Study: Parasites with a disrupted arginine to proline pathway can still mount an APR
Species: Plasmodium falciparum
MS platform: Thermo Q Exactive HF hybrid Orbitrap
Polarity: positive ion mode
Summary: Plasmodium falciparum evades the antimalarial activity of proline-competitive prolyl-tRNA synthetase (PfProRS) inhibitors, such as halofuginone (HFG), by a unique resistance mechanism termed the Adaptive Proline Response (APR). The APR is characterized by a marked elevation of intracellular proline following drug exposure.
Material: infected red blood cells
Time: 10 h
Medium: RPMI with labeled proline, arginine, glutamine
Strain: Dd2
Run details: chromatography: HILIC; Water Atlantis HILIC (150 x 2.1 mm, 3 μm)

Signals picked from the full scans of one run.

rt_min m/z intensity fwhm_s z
0.43 198.185 1.4e6 1 -
0.43 158.027 2.1e6 1 1
0.43 216.085 1.7e6 1 -
0.43 196.169 7.5e5 1 -
0.43 124.087 4.2e5 1 -
0.44 123.079 2.2e6 1 1
0.44 82.052 9.6e5 1 -
0.44 100.075 4.7e5 1 1
0.45 124.087 8.9e5 1 1
0.45 158.027 8.6e5 1 -
0.48 141.000 2.3e6 1 1
0.49 124.087 3.5e6 1 -
0.49 231.116 2.3e6 2 -
0.49 118.123 1.3e6 1 -
0.49 145.170 8.5e5 1 -
0.49 77.038 7.4e5 2 1
0.49 215.089 6.5e5 2 -
0.49 212.074 5.3e5 2 1
0.49 194.154 5.1e5 2 -
0.49 171.149 4.6e5 3 -
0.49 100.075 3.7e6 1 1
0.49 163.133 1.1e6 1 1
0.49 171.185 7.7e5 1 1
0.49 173.201 6.5e5 1 -
0.49 146.154 4.0e5 1 -
0.50 231.116 1.3e6 2 -
0.50 199.188 7.5e5 3 1
0.51 171.185 1.3e6 1 1
0.51 100.112 1.0e6 2 -
0.51 130.159 3.9e5 8 -
0.51 75.100 1.5e6 2 1
0.51 195.088 8.0e5 8 -
0.51 146.154 5.3e5 2 -
0.51 194.154 4.8e5 1 -
0.52 100.076 3.6e6 1 -
0.52 118.123 1.6e6 2 -
0.52 169.170 6.1e5 3 -
0.53 171.185 1.4e6 2 -
0.54 169.170 6.7e5 3 1
0.55 103.131 2.6e6 5 1
0.55 118.123 1.6e6 3 1
0.55 146.154 6.4e5 1 -
0.55 116.107 4.0e5 14 -
0.55 128.143 2.1e6 6 1
0.55 100.112 1.3e6 3 1
0.55 173.201 1.0e6 10 1
0.55 145.170 7.9e5 3 -
0.55 100.075 3.7e6 3 -
0.55 171.185 1.8e6 2 1
0.56 171.149 4.1e5 8 -
0.58 75.100 1.5e6 2 -
0.58 100.112 1.1e6 3 -
0.58 146.154 6.4e5 6 -
0.58 141.000 4.9e5 1 -
0.59 100.075 3.5e6 1 -
0.59 145.170 8.5e5 5 -
0.59 169.170 5.6e5 4 -
0.59 118.065 6.5e5 4 -
0.60 128.143 1.7e6 3 -
0.62 144.982 4.7e5 1 -
0.64 103.131 2.1e6 2 -
0.64 118.123 1.4e6 5 -
0.65 144.982 1.0e6 1 -
0.65 100.112 9.6e5 2 -
0.65 146.980 4.5e5 1 -
0.65 169.170 4.4e5 14 -
0.66 103.131 1.9e6 1 -
0.66 194.154 4.4e5 6 -
0.66 141.000 4.2e5 2 -
0.67 103.131 1.9e6 3 -
0.67 186.221 1.6e6 3 -
0.68 171.185 1.1e6 8 -
0.69 100.075 3.4e6 3 -
0.69 195.087 7.6e5 4 -
0.70 158.027 1.2e6 4 -
0.70 216.085 7.7e5 7 -
0.71 158.027 1.0e6 1 -
0.72 128.143 8.7e5 3 -
0.72 145.170 6.4e5 5 -
0.72 100.075 3.5e6 3 1
0.72 103.131 1.8e6 3 -
0.72 146.154 4.1e5 3 -
0.73 186.221 1.4e6 1 -
0.73 141.000 4.4e5 2 -
0.73 158.027 1.2e6 2 -
0.73 194.154 4.2e5 2 -
0.74 100.075 3.5e6 3 -
0.75 186.221 1.3e6 18 -
0.75 158.027 1.2e6 2 -
0.75 141.000 4.8e5 2 -
0.75 146.154 3.8e5 3 -
0.76 171.185 6.4e5 2 -
0.77 128.143 8.1e5 2 -
0.77 195.087 7.8e5 1 -
0.78 118.123 1.0e6 1 -
0.79 100.075 3.3e6 1 -
0.79 100.112 5.9e5 2 -
0.79 118.065 5.8e5 6 -
0.79 75.100 9.5e5 1 -
0.79 199.189 5.8e5 2 -
